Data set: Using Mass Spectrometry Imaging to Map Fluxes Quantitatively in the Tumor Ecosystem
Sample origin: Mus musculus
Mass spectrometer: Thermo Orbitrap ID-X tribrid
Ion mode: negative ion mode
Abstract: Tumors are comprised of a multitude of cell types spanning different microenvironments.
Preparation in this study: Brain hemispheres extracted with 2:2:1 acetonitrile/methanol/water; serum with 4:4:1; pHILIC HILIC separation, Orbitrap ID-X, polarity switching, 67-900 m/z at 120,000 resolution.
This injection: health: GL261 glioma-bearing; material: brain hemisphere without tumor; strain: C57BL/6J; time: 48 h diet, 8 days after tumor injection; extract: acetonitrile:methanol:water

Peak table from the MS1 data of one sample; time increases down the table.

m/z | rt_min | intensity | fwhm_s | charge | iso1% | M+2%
283.031 | 7.46 | 2.5e3 | 7 | - | - | -
147.049 | 7.46 | 2.4e3 | 25 | - | - | -
297.956 | 7.46 | 2.3e3 | 11 | - | - | -
336.888 | 7.46 | 2.2e3 | 13 | - | - | -
236.988 | 7.46 | 2.2e3 | 15 | - | - | -
93.009 | 7.46 | 1.8e3 | 20 | - | - | -
418.976 | 7.46 | 1.7e3 | 11 | - | - | -
116.928 | 7.49 | 2.8e4 | 9 | - | - | -
207.015 | 7.49 | 2.7e4 | 13 | 1 | 9 | -
253.057 | 7.49 | 9.8e3 | 11 | - | - | -
128.035 | 7.49 | 9.6e3 | 19 | - | - | -
193.035 | 7.49 | 7.0e3 | 11 | - | - | -
75.962 | 7.49 | 6.3e3 | 8 | - | - | -
172.958 | 7.49 | 5.8e3 | 8 | - | - | -
312.891 | 7.49 | 5.0e3 | 29 | - | - | -
132.030 | 7.49 | 4.6e3 | 19 | - | - | -
205.035 | 7.49 | 4.2e3 | 13 | - | - | -
98.025 | 7.49 | 3.8e3 | 13 | - | - | -
452.077 | 7.49 | 3.5e3 | 11 | - | - | -
118.918 | 7.49 | 3.4e3 | 13 | - | - | -
454.085 | 7.49 | 3.2e3 | 11 | - | - | -
451.074 | 7.49 | 3.1e3 | 9 | - | - | -
356.861 | 7.49 | 2.6e3 | 15 | - | - | -
450.071 | 7.49 | 2.6e3 | 10 | - | - | -
217.989 | 7.49 | 2.3e3 | 17 | - | - | -
314.890 | 7.49 | 2.0e3 | 36 | - | - | -
139.043 | 7.49 | 1.8e3 | 15 | - | - | -
221.012 | 7.49 | 1.8e3 | 15 | - | - | -
82.030 | 7.49 | 1.7e3 | 50 | - | - | -
134.047 | 7.52 | 8.8e3 | 8 | - | - | -
154.947 | 7.52 | 7.0e3 | 10 | - | - | -
189.052 | 7.52 | 5.8e3 | 12 | - | - | -
209.049 | 7.52 | 5.6e3 | 10 | - | - | -
208.046 | 7.52 | 3.6e3 | 13 | - | - | -
178.051 | 7.52 | 3.3e3 | 21 | - | - | -
206.039 | 7.52 | 2.2e3 | 10 | - | - | -
119.035 | 7.52 | 2.1e3 | 13 | - | - | -
210.052 | 7.52 | 1.8e3 | 8 | - | - | -
252.925 | 7.55 | 1.4e4 | 27 | - | - | -
242.052 | 7.55 | 8.1e3 | 12 | - | - | -
174.041 | 7.55 | 7.4e3 | 15 | - | - | -
157.123 | 7.55 | 4.6e3 | 19 | - | - | -
289.033 | 7.55 | 4.6e3 | 12 | - | - | -
177.051 | 7.55 | 4.6e3 | 15 | - | - | -
276.895 | 7.55 | 4.4e3 | 19 | - | - | -
176.047 | 7.55 | 3.4e3 | 15 | - | - | -
87.003 | 7.55 | 2.6e3 | 13 | - | - | -
294.916 | 7.55 | 2.3e3 | 19 | - | - | -
238.911 | 7.55 | 1.9e3 | 8 | - | - | -
116.928 | 7.59 | 3.7e4 | 8 | - | - | -
194.906 | 7.59 | 3.0e4 | 10 | - | - | -
104.043 | 7.59 | 9.8e3 | 23 | - | - | -
88.040 | 7.59 | 8.7e3 | 44 | - | - | -
75.962 | 7.59 | 6.9e3 | 10 | - | - | -
178.054 | 7.59 | 6.6e3 | 27 | - | - | -
168.991 | 7.59 | 4.9e3 | 10 | - | - | -
93.019 | 7.59 | 4.3e3 | 12 | - | - | -
330.902 | 7.59 | 3.6e3 | 25 | 1 | 18 | -
291.040 | 7.59 | 3.4e3 | 12 | - | - | -
74.025 | 7.59 | 3.4e3 | 31 | - | - | -
147.030 | 7.59 | 3.3e3 | 29 | - | - | -
294.050 | 7.59 | 3.0e3 | 12 | - | - | -
180.952 | 7.59 | 2.8e3 | 19 | - | - | -
196.929 | 7.59 | 2.8e3 | 12 | - | - | -
293.047 | 7.59 | 2.6e3 | 10 | - | - | -
78.967 | 7.59 | 2.5e3 | 51 | - | - | -
148.040 | 7.59 | 2.5e3 | 24 | - | - | -
311.093 | 7.59 | 2.2e3 | 38 | 1 | 32 | -
292.043 | 7.59 | 2.0e3 | 10 | - | - | -
290.036 | 7.59 | 1.9e3 | 12 | - | - | -
154.947 | 7.62 | 1.6e4 | 12 | - | - | -
241.012 | 7.62 | 1.6e4 | 12 | 1 | 5 | -
231.135 | 7.62 | 1.6e4 | 12 | 1 | 10 | -
193.035 | 7.62 | 1.3e4 | 12 | - | - | -
166.054 | 7.62 | 1.2e4 | 19 | - | - | -
221.030 | 7.62 | 1.1e4 | 12 | - | - | -
221.060 | 7.62 | 1.1e4 | 14 | 1 | 26 | 12
154.062 | 7.62 | 8.0e3 | 23 | - | - | -
83.025 | 7.62 | 7.0e3 | 19 | - | - | -
179.020 | 7.62 | 7.0e3 | 6 | - | - | -
99.926 | 7.62 | 7.0e3 | 17 | - | - | -
180.061 | 7.62 | 6.9e3 | 25 | - | - | -
102.056 | 7.62 | 5.4e3 | 26 | - | - | -
144.975 | 7.62 | 4.4e3 | 17 | - | - | -
85.030 | 7.62 | 4.3e3 | 25 | - | - | -
130.087 | 7.62 | 4.1e3 | 14 | - | - | -
266.088 | 7.62 | 3.6e3 | 12 | - | - | -
224.070 | 7.62 | 3.1e3 | 8 | - | - | -
319.043 | 7.62 | 3.0e3 | 10 | - | - | -
136.962 | 7.62 | 2.8e3 | 33 | - | - | -
116.035 | 7.62 | 2.5e3 | 17 | - | - | -
276.980 | 7.62 | 2.2e3 | 10 | - | - | -
175.044 | 7.62 | 2.0e3 | 17 | - | - | -
321.050 | 7.62 | 2.0e3 | 10 | - | - | -
96.985 | 7.62 | 2.0e3 | 27 | - | - | -
310.090 | 7.62 | 2.0e3 | 36 | - | - | -
296.056 | 7.62 | 1.8e3 | 17 | - | - | -
143.915 | 7.62 | 1.7e3 | 29 | - | - | -
194.940 | 7.62 | 1.7e3 | 12 | - | - | -
123.902 | 7.65 | 5.7e3 | 28 | - | - | -
149.045 | 7.65 | 3.2e3 | 10 | - | - | -
99.020 | 7.65 | 2.9e3 | 16 | - | - | -
115.040 | 7.65 | 2.0e3 | 36 | - | - | -
130.051 | 7.65 | 2.0e3 | 39 | - | - | -
179.020 | 7.68 | 1.4e4 | 8 | - | - | -
191.020 | 7.68 | 6.9e3 | 16 | - | - | -
574.077 | 7.68 | 6.1e3 | 12 | - | - | -
92.022 | 7.68 | 5.8e3 | 30 | - | - | -
92.025 | 7.68 | 3.9e3 | 35 | - | - | -
148.040 | 7.68 | 2.8e3 | 57 | - | - | -
131.035 | 7.68 | 2.5e3 | 16 | - | - | -
174.957 | 7.71 | 2.7e4 | 10 | - | - | -
565.047 | 7.71 | 1.7e4 | 14 | 1 | 56 | -
568.058 | 7.71 | 1.0e4 | 12 | 1 | 54 | -
567.055 | 7.71 | 8.7e3 | 12 | - | - | -
180.521 | 7.71 | 7.2e3 | 8 | - | - | -
571.068 | 7.71 | 6.7e3 | 14 | - | - | -
573.074 | 7.71 | 6.6e3 | 14 | - | - | -
572.070 | 7.71 | 5.6e3 | 10 | - | - | -
570.065 | 7.71 | 5.4e3 | 12 | - | - | -
289.115 | 7.71 | 4.7e3 | 10 | - | - | -
290.119 | 7.71 | 4.5e3 | 10 | - | - | -
575.082 | 7.71 | 4.3e3 | 12 | 1 | 59 | -
117.929 | 7.71 | 3.4e3 | 35 | - | - | -
91.040 | 7.71 | 2.9e3 | 21 | - | - | -
291.122 | 7.71 | 2.6e3 | 8 | - | - | -
159.965 | 7.71 | 2.3e3 | 19 | - | - | -
80.975 | 7.71 | 2.1e3 | 40 | - | - | -
170.997 | 7.71 | 2.0e3 | 51 | - | - | -
161.009 | 7.71 | 1.8e3 | 23 | - | - | -
103.999 | 7.71 | 1.8e3 | 56 | - | - | -
348.912 | 7.71 | 1.8e3 | 21 | - | - | -
384.033 | 7.75 | 1.9e4 | 10 | 1 | 16 | 10
283.264 | 7.75 | 1.6e4 | 52 | - | - | -
370.077 | 7.75 | 1.4e4 | 10 | 1 | 37 | -
460.028 | 7.75 | 9.3e3 | 12 | 1 | 17 | 11
389.050 | 7.75 | 5.7e3 | 10 | 1 | 33 | -
725.108 | 7.75 | 5.2e3 | 10 | 1 | 27 | -
92.034 | 7.75 | 4.8e3 | 48 | - | - | -
93.000 | 7.75 | 4.6e3 | 50 | - | - | -
482.010 | 7.75 | 4.3e3 | 12 | - | - | -
406.015 | 7.75 | 3.4e3 | 12 | - | - | -
282.085 | 7.75 | 3.0e3 | 8 | - | - | -
465.045 | 7.75 | 3.0e3 | 12 | 1 | 42 | 24
179.058 | 7.75 | 2.6e3 | 25 | - | - | -
196.939 | 7.75 | 2.3e3 | 19 | - | - | -
259.014 | 7.75 | 2.3e3 | 15 | - | - | -
519.995 | 7.75 | 2.2e3 | 12 | - | - | -
538.016 | 7.75 | 2.2e3 | 12 | - | - | -
387.043 | 7.75 | 2.1e3 | 12 | - | - | -
246.992 | 7.75 | 2.0e3 | 13 | - | - | -
388.046 | 7.75 | 1.7e3 | 12 | - | - | -
255.233 | 7.78 | 2.9e4 | 50 | 1 | 18 | -
99.926 | 7.78 | 6.3e3 | 8 | - | - | -
157.123 | 7.78 | 5.6e3 | 59 | 1 | 16 | -
270.812 | 7.78 | 5.5e3 | 48 | - | - | -
440.028 | 7.78 | 5.0e3 | 13 | - | - | -
362.037 | 7.78 | 3.3e3 | 10 | - | - | -
183.030 | 7.78 | 3.2e3 | 12 | - | - | -
117.019 | 7.78 | 3.0e3 | 19 | - | - | -
87.003 | 7.78 | 2.5e3 | 13 | - | - | -
78.957 | 7.78 | 2.2e3 | 17 | - | - | -
253.218 | 7.78 | 2.0e3 | 44 | - | - | -
429.094 | 7.78 | 1.9e3 | 14 | - | - | -
227.202 | 7.78 | 1.9e3 | 42 | - | - | -
752.108 | 7.78 | 1.8e3 | 8 | - | - | -
428.091 | 7.78 | 1.7e3 | 17 | - | - | -
128.035 | 7.81 | 1.3e4 | 52 | - | - | -
92.022 | 7.81 | 7.4e3 | 15 | - | - | -
87.009 | 7.81 | 6.6e3 | 31 | - | - | -
98.025 | 7.81 | 5.1e3 | 12 | - | - | -
121.029 | 7.81 | 3.3e3 | 39 | - | - | -
430.097 | 7.81 | 2.7e3 | 14 | - | - | -
425.081 | 7.81 | 2.2e3 | 14 | - | - | -
254.015 | 7.81 | 1.9e3 | 33 | - | - | -
112.985 | 7.84 | 1.6e4 | 48 | - | - | -
150.012 | 7.84 | 7.1e3 | 8 | - | - | -
173.009 | 7.84 | 5.9e3 | 15 | - | - | -
85.029 | 7.84 | 4.7e3 | 15 | - | - | -
130.087 | 7.84 | 4.3e3 | 50 | - | - | -
121.041 | 7.84 | 4.0e3 | 35 | - | - | -
168.981 | 7.84 | 2.2e3 | 10 | - | - | -
330.960 | 7.84 | 2.0e3 | 8 | - | - | -
154.062 | 7.88 | 1.1e4 | 17 | 1 | 7 | 6
96.977 | 7.88 | 9.7e3 | 35 | - | - | -
293.176 | 7.88 | 9.2e3 | 46 | - | - | -
75.009 | 7.88 | 6.6e3 | 19 | - | - | -
105.936 | 7.88 | 5.4e3 | 36 | - | - | -
144.975 | 7.88 | 4.7e3 | 14 | - | - | -
77.970 | 7.88 | 4.5e3 | 15 | - | - | -
178.051 | 7.88 | 4.1e3 | 40 | - | - | -
265.020 | 7.88 | 3.6e3 | 12 | - | - | -
174.954 | 7.88 | 3.4e3 | 17 | - | - | -
116.035 | 7.88 | 3.3e3 | 17 | - | - | -
402.995 | 7.88 | 3.2e3 | 10 | - | - | -
252.983 | 7.88 | 3.0e3 | 10 | - | - | -
194.940 | 7.88 | 2.9e3 | 15 | - | - | -
96.009 | 7.88 | 2.5e3 | 10 | - | - | -
160.949 | 7.88 | 2.2e3 | 15 | - | - | -
165.040 | 7.88 | 2.1e3 | 19 | - | - | -
151.013 | 7.88 | 1.9e3 | 10 | - | - | -
124.040 | 7.88 | 1.8e3 | 46 | - | - | -
143.108 | 7.88 | 1.8e3 | 25 | - | - | -
253.087 | 7.88 | 1.7e3 | 10 | - | - | -
280.105 | 7.91 | 3.0e4 | 10 | - | - | -
92.035 | 7.91 | 3.0e4 | 55 | - | - | -
154.947 | 7.91 | 2.5e4 | 21 | - | - | -
279.102 | 7.91 | 2.4e4 | 10 | - | - | -
281.109 | 7.91 | 2.0e4 | 10 | - | - | -
278.099 | 7.91 | 2.0e4 | 10 | - | - | -
166.054 | 7.91 | 1.6e4 | 33 | 1 | 7 | 5
101.024 | 7.91 | 1.4e4 | 48 | - | - | -
277.095 | 7.91 | 1.4e4 | 10 | - | - | -
276.092 | 7.91 | 1.2e4 | 10 | - | - | -
241.060 | 7.91 | 1.2e4 | 15 | - | - | -
100.986 | 7.91 | 9.4e3 | 46 | - | - | -
282.112 | 7.91 | 8.9e3 | 10 | 1 | 29 | -
209.030 | 7.91 | 7.7e3 | 25 | 1 | 9 | -
281.005 | 7.91 | 7.3e3 | 17 | - | - | -
91.031 | 7.91 | 7.0e3 | 35 | - | - | -
265.043 | 7.91 | 6.3e3 | 19 | - | - | -
356.999 | 7.91 | 4.4e3 | 10 | - | - | -
99.020 | 7.91 | 4.3e3 | 17 | - | - | -
284.268 | 7.91 | 3.1e3 | 54 | - | - | -
262.033 | 7.91 | 2.9e3 | 12 | - | - | -
147.030 | 7.91 | 2.8e3 | 21 | - | - | -
107.934 | 7.91 | 2.7e3 | 19 | - | - | -
87.003 | 7.91 | 2.6e3 | 10 | - | - | -
236.953 | 7.91 | 2.4e3 | 25 | - | - | -
116.959 | 7.91 | 2.3e3 | 17 | - | - | -
378.981 | 7.91 | 2.2e3 | 12 | - | - | -
198.954 | 7.91 | 2.1e3 | 31 | - | - | -
224.916 | 7.91 | 1.8e3 | 21 | - | - | -
202.079 | 7.91 | 1.8e3 | 35 | - | - | -
416.966 | 7.91 | 1.8e3 | 10 | - | - | -
302.986 | 7.91 | 1.7e3 | 10 | - | - | -
275.089 | 7.94 | 9.1e3 | 10 | - | - | -
75.962 | 7.94 | 7.0e3 | 33 | - | - | -
337.000 | 7.94 | 4.5e3 | 17 | - | - | -
279.036 | 7.94 | 3.8e3 | 10 | - | - | -
122.967 | 7.94 | 3.1e3 | 10 | - | - | -
158.944 | 7.94 | 3.0e3 | 21 | - | - | -
125.900 | 7.94 | 2.8e3 | 50 | - | - | -
93.009 | 7.94 | 2.4e3 | 29 | - | - | -
111.020 | 7.94 | 2.4e3 | 52 | - | - | -
117.019 | 7.94 | 2.1e3 | 8 | - | - | -
302.087 | 7.94 | 2.0e3 | 8 | - | - | -
511.006 | 7.97 | 1.2e4 | 10 | 1 | 23 | 20
527.971 | 7.97 | 3.3e3 | 10 | - | - | -
155.947 | 7.97 | 2.3e3 | 19 | - | - | -
261.073 | 7.97 | 2.1e3 | 8 | - | - | -
313.931 | 7.97 | 2.1e3 | 17 | - | - | -
243.062 | 7.97 | 1.8e3 | 8 | - | - | -
84.009 | 7.97 | 1.7e3 | 19 | - | - | -
263.475 | 7.97 | 1.7e3 | 10 | - | - | -
505.989 | 8.00 | 3.3e4 | 10 | 1 | 13 | 11
172.958 | 8.00 | 3.3e4 | 19 | - | - | -
156.946 | 8.00 | 2.4e4 | 14 | - | - | -
235.954 | 8.00 | 2.0e4 | 33 | - | - | -
173.009 | 8.00 | 9.3e3 | 10 | - | - | -
184.985 | 8.00 | 7.8e3 | 8 | - | - | -
135.021 | 8.00 | 6.9e3 | 6 | - | - | -
83.025 | 8.00 | 6.8e3 | 21 | - | - | -
187.995 | 8.00 | 6.3e3 | 10 | - | - | -
195.906 | 8.00 | 5.1e3 | 39 | - | - | -
237.125 | 8.00 | 4.9e3 | 46 | - | - | -
272.883 | 8.00 | 4.9e3 | 35 | - | - | -
527.958 | 8.00 | 4.2e3 | 10 | - | - | -
232.925 | 8.00 | 4.1e3 | 19 | - | - | -
510.002 | 8.00 | 3.7e3 | 10 | - | - | -
508.999 | 8.00 | 3.4e3 | 10 | - | - | -
91.040 | 8.00 | 3.3e3 | 15 | - | - | -
173.957 | 8.00 | 3.1e3 | 23 | - | - | -
262.963 | 8.00 | 2.7e3 | 12 | - | - | -
304.079 | 8.00 | 2.7e3 | 10 | - | - | -
196.929 | 8.00 | 2.5e3 | 10 | - | - | -
426.022 | 8.00 | 2.5e3 | 13 | - | - | -
96.009 | 8.00 | 2.4e3 | 12 | - | - | -
78.967 | 8.00 | 2.4e3 | 13 | - | - | -
124.007 | 8.00 | 2.4e3 | 8 | - | - | -
160.949 | 8.00 | 2.3e3 | 8 | - | - | -
114.934 | 8.00 | 2.1e3 | 46 | - | - | -
239.140 | 8.00 | 1.8e3 | 29 | - | - | -
234.932 | 8.00 | 1.8e3 | 14 | - | - | -
532.975 | 8.00 | 1.7e3 | 10 | - | - | -
80.975 | 8.00 | 1.7e3 | 46 | - | - | -
101.061 | 8.00 | 1.7e3 | 59 | - | - | -
93.001 | 8.04 | 3.0e4 | 76 | - | - | -
112.052 | 8.04 | 2.1e4 | 303 | 1 | 6 | -
95.980 | 8.04 | 1.8e4 | 46 | 1 | 14 | -
126.905 | 8.04 | 1.7e4 | 48 | - | - | -
99.926 | 8.04 | 1.1e4 | 19 | - | - | -
196.939 | 8.04 | 5.4e3 | 17 | - | - | -
247.057 | 8.04 | 4.8e3 | 10 | - | - | -
166.957 | 8.04 | 4.7e3 | 27 | - | - | -
190.036 | 8.04 | 4.5e3 | 8 | - | - | -
281.249 | 8.04 | 4.2e3 | 48 | - | - | -
138.970 | 8.04 | 4.0e3 | 19 | - | - | -
146.046 | 8.04 | 3.8e3 | 25 | - | - | -
188.939 | 8.04 | 3.8e3 | 17 | - | - | -
203.104 | 8.04 | 2.9e3 | 10 | - | - | -
229.047 | 8.04 | 2.8e3 | 10 | - | - | -
162.982 | 8.04 | 2.6e3 | 19 | - | - | -
107.934 | 8.04 | 2.6e3 | 8 | - | - | -
113.036 | 8.04 | 2.5e3 | 19 | - | - | -
228.932 | 8.04 | 2.1e3 | 21 | - | - | -
115.040 | 8.04 | 1.9e3 | 15 | - | - | -
294.179 | 8.04 | 1.9e3 | 29 | - | - | -
176.929 | 8.04 | 1.9e3 | 19 | - | - | -
87.045 | 8.04 | 1.8e3 | 63 | - | - | -
240.037 | 8.04 | 1.7e3 | 8 | - | - | -
236.024 | 8.07 | 1.2e4 | 10 | - | - | -
185.989 | 8.07 | 6.0e3 | 8 | - | - | -
186.992 | 8.07 | 3.4e3 | 10 | - | - | -
176.018 | 8.07 | 2.7e3 | 6 | - | - | -
91.021 | 8.10 | 2.4e4 | 23 | - | - | -
294.103 | 8.10 | 1.8e4 | 10 | - | - | -
259.018 | 8.10 | 8.4e3 | 6 | - | - | -
325.065 | 8.10 | 5.7e3 | 10 | - | - | -
401.060 | 8.10 | 3.5e3 | 10 | - | - | -
330.082 | 8.10 | 3.3e3 | 10 | - | - | -
177.022 | 8.10 | 3.2e3 | 10 | - | - | -
406.078 | 8.10 | 2.7e3 | 10 | - | - | -
333.092 | 8.10 | 2.4e3 | 10 | - | - | -
335.099 | 8.10 | 2.4e3 | 8 | - | - | -
336.102 | 8.10 | 2.1e3 | 8 | - | - | -
332.089 | 8.10 | 2.0e3 | 8 | - | - | -
410.091 | 8.10 | 2.0e3 | 10 | - | - | -
105.044 | 8.10 | 1.9e3 | 86 | - | - | -
263.953 | 8.10 | 1.7e3 | 10 | - | - | -
133.052 | 8.10 | 1.7e3 | 21 | - | - | -
138.971 | 8.13 | 3.5e4 | 8 | - | - | -
314.120 | 8.13 | 3.2e4 | 10 | - | - | -
306.094 | 8.13 | 3.1e4 | 10 | - | - | -
290.090 | 8.13 | 2.4e4 | 10 | - | - | -
293.100 | 8.13 | 1.8e4 | 10 | - | - | -
289.087 | 8.13 | 1.5e4 | 10 | - | - | -
292.097 | 8.13 | 1.5e4 | 10 | - | - | -
262.953 | 8.13 | 1.4e4 | 11 | - | - | -
291.093 | 8.13 | 1.2e4 | 10 | - | - | -
288.083 | 8.13 | 1.2e4 | 10 | - | - | -
176.019 | 8.13 | 1.2e4 | 8 | - | - | -
295.106 | 8.13 | 1.2e4 | 10 | - | - | -
296.110 | 8.13 | 1.0e4 | 10 | - | - | -
96.977 | 8.13 | 7.8e3 | 17 | - | - | -
129.019 | 8.13 | 6.4e3 | 15 | - | - | -
155.051 | 8.13 | 4.5e3 | 11 | - | - | -
154.048 | 8.13 | 3.6e3 | 8 | - | - | -
497.105 | 8.13 | 3.4e3 | 10 | - | - | -
174.011 | 8.13 | 3.3e3 | 13 | - | - | -
153.045 | 8.13 | 3.3e3 | 10 | - | - | -
154.550 | 8.13 | 3.3e3 | 8 | - | - | -
498.107 | 8.13 | 3.2e3 | 10 | - | - | -
206.968 | 8.13 | 3.0e3 | 10 | - | - | -
492.087 | 8.13 | 3.0e3 | 10 | - | - | -
500.114 | 8.13 | 2.8e3 | 8 | - | - | -
334.096 | 8.13 | 2.6e3 | 10 | - | - | -
496.101 | 8.13 | 2.5e3 | 8 | - | - | -
288.950 | 8.13 | 2.4e3 | 10 | - | - | -
117.019 | 8.13 | 2.3e3 | 13 | - | - | -
210.972 | 8.13 | 2.2e3 | 11 | - | - | -
409.088 | 8.13 | 1.8e3 | 8 | - | - | -
563.114 | 8.13 | 1.8e3 | 8 | - | - | -
110.970 | 8.13 | 1.7e3 | 8 | - | - | -
94.001 | 8.13 | 1.7e3 | 52 | - | - | -
171.910 | 8.13 | 1.7e3 | 10 | - | - | -
174.012 | 8.16 | 3.3e4 | 10 | - | - | -
175.016 | 8.16 | 2.9e4 | 10 | - | - | -
187.996 | 8.16 | 2.2e4 | 10 | - | - | -
295.067 | 8.16 | 1.7e4 | 8 | - | - | -
83.025 | 8.16 | 7.3e3 | 34 | - | - | -
92.022 | 8.16 | 6.5e3 | 23 | - | - | -
130.023 | 8.16 | 5.4e3 | 10 | - | - | -
156.942 | 8.16 | 5.2e3 | 19 | - | - | -
98.025 | 8.16 | 4.6e3 | 17 | - | - | -
89.991 | 8.16 | 4.5e3 | 10 | - | - | -
99.020 | 8.16 | 4.1e3 | 59 | - | - | -
226.942 | 8.16 | 4.0e3 | 11 | - | - | -
265.057 | 8.16 | 3.8e3 | 13 | - | - | -
208.045 | 8.16 | 3.7e3 | 10 | - | - | -
92.025 | 8.16 | 3.6e3 | 25 | - | - | -
615.158 | 8.16 | 3.4e3 | 8 | - | - | -
209.049 | 8.16 | 3.4e3 | 8 | - | - | -
277.991 | 8.16 | 3.3e3 | 8 | - | - | -
489.077 | 8.16 | 3.0e3 | 10 | - | - | -
80.965 | 8.16 | 2.9e3 | 33 | - | - | -
206.039 | 8.16 | 2.8e3 | 10 | - | - | -
131.026 | 8.16 | 2.7e3 | 10 | - | - | -
87.003 | 8.16 | 2.7e3 | 40 | - | - | -
118.942 | 8.16 | 2.6e3 | 13 | - | - | -
74.025 | 8.16 | 2.5e3 | 10 | - | - | -
152.543 | 8.16 | 2.5e3 | 8 | - | - | -
111.009 | 8.16 | 2.5e3 | 13 | - | - | -
205.035 | 8.16 | 2.5e3 | 10 | - | - | -
249.062 | 8.16 | 1.9e3 | 10 | - | - | -
189.004 | 8.16 | 1.7e3 | 10 | - | - | -
274.981 | 8.20 | 6.0e3 | 8 | - | - | -
102.056 | 8.20 | 5.5e3 | 52 | - | - | -
620.177 | 8.20 | 5.2e3 | 8 | - | - | -
618.170 | 8.20 | 5.1e3 | 8 | - | - | -
